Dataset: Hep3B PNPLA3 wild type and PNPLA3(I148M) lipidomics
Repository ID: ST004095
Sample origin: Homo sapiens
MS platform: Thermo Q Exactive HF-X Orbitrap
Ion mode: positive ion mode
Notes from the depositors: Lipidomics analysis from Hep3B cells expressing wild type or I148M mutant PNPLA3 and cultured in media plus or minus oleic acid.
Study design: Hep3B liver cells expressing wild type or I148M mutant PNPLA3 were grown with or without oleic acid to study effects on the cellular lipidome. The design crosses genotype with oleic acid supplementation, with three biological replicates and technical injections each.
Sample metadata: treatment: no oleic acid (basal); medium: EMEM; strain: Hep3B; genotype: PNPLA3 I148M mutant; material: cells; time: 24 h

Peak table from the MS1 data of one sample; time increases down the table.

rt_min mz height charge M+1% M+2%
19.25 739.5685 1.0e6 1 67 -
19.25 796.7204 9.4e5 - - -
19.25 976.7439 8.0e5 - - -
19.25 786.2246 7.4e5 - - -
19.25 799.2705 7.0e5 - - -
19.27 577.5186 5.7e6 1 39 -
19.27 754.6913 4.2e6 1 51 -
19.27 1656.3947 2.3e6 1 68 -
19.27 724.6811 1.9e6 - - -
19.27 535.3780 1.7e6 1 52 -
19.27 713.5498 1.6e6 1 52 -
19.27 1682.4110 1.4e6 1 64 -
19.27 1655.3888 1.4e6 - - -
19.27 523.3783 1.1e6 - - -
19.27 399.2518 1.1e6 - - -
19.27 237.1118 9.5e5 - - -
19.27 331.1900 9.4e5 - - -
19.27 727.5653 9.1e5 - - -
19.27 290.2687 8.6e5 - - -
19.27 659.5109 7.9e5 - - -
19.27 1681.4061 7.8e5 - - -
19.27 1660.3464 7.0e5 1 118 -
19.28 936.7429 4.7e6 1 64 18
19.28 901.6463 3.4e6 1 62 24
19.28 603.4402 2.0e6 1 51 -
19.28 467.3155 1.9e6 1 31 -
19.28 671.5027 1.8e6 - - -
19.28 781.6130 1.7e6 1 60 -
19.28 698.6656 1.5e6 1 64 -
19.28 577.4244 1.4e6 - - -
19.28 1743.4029 1.2e6 1 128 -
19.28 645.4877 1.1e6 1 45 -
19.28 441.2994 1.0e6 - - -
19.28 455.3150 1.0e6 - - -
19.28 509.3623 9.5e5 - - -
19.28 664.6962 9.3e5 - - -
19.28 591.4400 9.1e5 - - -
19.28 860.7097 7.3e5 - - -
19.28 373.2370 6.8e5 - - -
19.28 613.5703 6.7e5 - - -
19.28 1629.3746 6.2e5 - - -
19.28 231.0931 6.1e5 - - -
19.30 551.5033 3.0e6 1 43 -
19.30 1250.1364 1.5e6 1 82 -
19.30 686.6549 6.5e5 - - -
19.30 218.2113 6.3e5 - - -
19.31 996.8010 7.3e6 1 86 34
19.31 1434.0247 2.7e6 1 50 -
19.31 949.7255 2.0e6 1 78 -
19.31 892.7958 1.8e6 - - -
19.31 975.7411 1.3e6 - - -
19.31 1267.1589 1.2e6 1 87 -
19.31 958.7851 1.0e6 1 72 -
19.31 1407.0045 9.7e5 1 109 -
19.33 1000.8012 7.2e5 - - -
19.34 536.4372 6.5e5 - - -
19.34 861.6951 6.4e5 - - -
19.36 849.6938 7.5e6 1 53 -
19.36 1433.0211 3.2e6 - - -
19.36 865.6671 1.9e6 1 88 -
19.36 900.7641 1.7e6 - - -
19.36 234.0970 1.0e6 - - -
19.36 1565.4114 7.4e5 1 149 -
19.37 811.6778 5.3e6 1 58 27
19.37 941.6991 4.0e6 1 64 -
19.37 1497.0515 2.7e6 1 81 32
19.37 976.7950 2.7e6 1 58 -
19.37 962.8137 8.5e5 1 66 -
19.37 1608.4165 7.6e5 - - -
19.37 902.6297 7.3e5 - - -
19.37 1415.9929 6.6e5 - - -
19.39 856.7390 5.6e6 1 70 -
19.39 535.4715 2.8e6 1 34 -
19.39 545.4563 1.2e6 1 35 -
19.39 1771.4733 1.0e6 1 161 99
19.39 595.4718 9.5e5 - - -
19.39 1797.4904 8.8e5 1 134 96
19.39 886.9824 8.3e5 - - -
19.39 649.5192 7.2e5 - - -
19.39 589.5191 7.0e5 - - -
19.39 223.6847 7.0e5 - - -
19.39 1436.0309 6.6e5 - - -
19.39 827.7103 6.3e5 - - -
19.39 546.2848 6.3e5 - - -
19.40 682.6535 6.8e6 - - -
19.40 549.4874 5.5e6 1 36 -
19.40 950.7799 5.0e6 1 67 -
19.40 785.6626 4.7e6 1 50 18
19.40 683.6083 4.5e6 - - -
19.40 1459.0356 3.4e6 1 92 54
19.40 523.4718 2.9e6 1 42 -
19.40 687.6303 2.2e6 - - -
19.40 936.7952 2.2e6 1 55 29
19.40 836.7324 2.0e6 1 66 27
19.40 507.4406 1.6e6 1 48 -
19.40 495.4403 1.5e6 1 38 -
19.40 509.4561 1.4e6 - - -
19.40 1721.4605 1.4e6 1 97 51
19.40 563.5030 1.4e6 1 33 -
19.40 895.6538 1.3e6 - - -
19.40 282.2788 1.2e6 - - -
19.40 853.6667 1.2e6 1 54 -
19.40 1747.4740 1.1e6 1 78 -
19.40 1683.4447 1.1e6 1 124 61
19.40 1658.4304 1.0e6 1 77 70
19.40 878.7304 9.4e5 - - -
19.40 481.4249 8.0e5 - - -
19.40 468.3895 7.4e5 - - -
19.40 1696.4475 7.4e5 1 98 -
19.40 1633.4263 7.3e5 - - -
19.40 211.1327 6.9e5 - - -
19.40 718.6153 6.5e5 - - -
19.40 223.6904 6.3e5 - - -
19.41 915.6838 6.9e6 1 76 -
19.41 889.6670 3.5e6 1 59 -
19.41 561.4873 2.0e6 - - -
19.41 925.7717 1.9e6 - - -
19.41 862.7473 1.9e6 1 58 -
19.41 623.5027 1.5e6 1 48 -
19.41 888.7647 1.3e6 1 62 -
19.41 621.4874 1.1e6 - - -
19.41 912.7704 8.3e5 - - -
19.41 394.3525 7.6e5 - - -
19.41 807.7710 6.8e5 - - -
19.41 1005.8558 6.0e5 - - -
19.43 745.6565 6.4e6 - - -
19.43 827.6518 1.6e6 1 60 -
19.43 801.6364 1.5e6 1 54 -
19.43 384.3254 1.2e6 - - -
19.43 804.7800 9.3e5 1 79 -
19.43 533.4565 8.9e5 - - -
19.43 1006.8626 7.1e5 - - -
19.43 814.6867 7.0e5 - - -
19.43 839.6988 6.4e5 - - -
19.43 408.3681 6.1e5 - - -
19.44 778.7648 1.4e6 - - -
19.46 1023.8199 1.9e6 - - -
19.46 1022.8153 1.8e6 - - -
19.46 1485.0509 6.6e5 1 95 -
19.47 951.7410 3.5e6 1 66 20
19.47 797.6598 1.7e6 - - -
19.47 967.7138 1.4e6 1 74 -
19.49 996.8013 5.6e6 1 85 -
19.49 1002.8109 9.6e5 1 59 -
19.49 1398.0175 6.6e5 - - -
19.50 837.6938 3.3e6 1 64 -
19.50 746.6582 3.2e6 1 25 -
19.50 1565.4137 2.6e6 1 95 56
19.50 863.7096 1.8e6 1 58 -
19.50 887.7100 1.2e6 1 51 -
19.50 682.6142 1.2e6 - - -
19.50 1548.3880 9.2e5 1 115 -
19.50 913.7256 8.5e5 1 81 -
19.52 369.3513 4.1e6 1 33 -
19.52 1395.0064 3.6e6 1 87 40
19.52 970.7854 3.1e6 1 56 -
19.52 969.8364 2.6e6 - - -
19.52 759.6729 1.6e6 - - -
19.52 975.8087 1.3e6 - - -
19.52 1432.0168 1.1e6 - - -
19.52 1452.9935 1.1e6 - - -
19.52 894.8062 9.7e5 - - -
19.52 516.5137 8.2e5 - - -
19.52 1368.9905 8.2e5 1 81 -
19.53 968.9167 2.4e6 1 73 28
19.53 951.8842 1.8e6 1 77 -
19.53 977.7553 9.5e5 1 63 -
19.53 931.9158 9.5e5 1 65 -
19.53 1425.9746 7.5e5 1 92 -
19.53 979.8140 7.4e5 - - -
19.53 914.7786 6.7e5 1 66 -
19.53 961.8010 6.5e5 - - -
19.55 1403.9957 1.8e6 1 90 59
19.55 866.7779 9.7e5 - - -
19.55 984.8029 9.3e5 - - -
19.55 864.7632 8.6e5 1 64 -
19.55 892.7954 7.6e5 1 62 -
19.55 1377.9804 7.5e5 - - -
19.56 970.8396 1.7e6 - - -
19.56 838.7479 1.2e6 - - -
19.56 383.3304 1.1e6 - - -
19.56 900.7371 9.2e5 - - -
19.58 917.6989 4.5e6 1 55 24
19.58 1430.0090 2.5e6 1 88 -
19.58 938.8169 1.4e6 1 76 -
19.58 912.8017 1.2e6 1 85 -
19.58 1024.8341 9.1e5 1 96 -
19.58 313.1430 6.6e5 - - -
19.59 952.7958 4.8e6 1 58 -
19.59 891.6839 4.1e6 1 64 31
19.59 927.7393 3.8e6 1 72 -
19.59 1750.4952 2.0e6 - - -
19.59 730.6608 1.3e6 - - -
19.59 1776.5101 1.2e6 - - -
19.59 1250.1371 1.1e6 1 93 -
19.59 1267.1555 1.1e6 1 84 -
19.59 960.8003 8.7e5 - - -
19.59 504.0409 8.1e5 - - -
19.59 1729.4295 6.9e5 - - -
19.59 637.6236 6.1e5 - - -
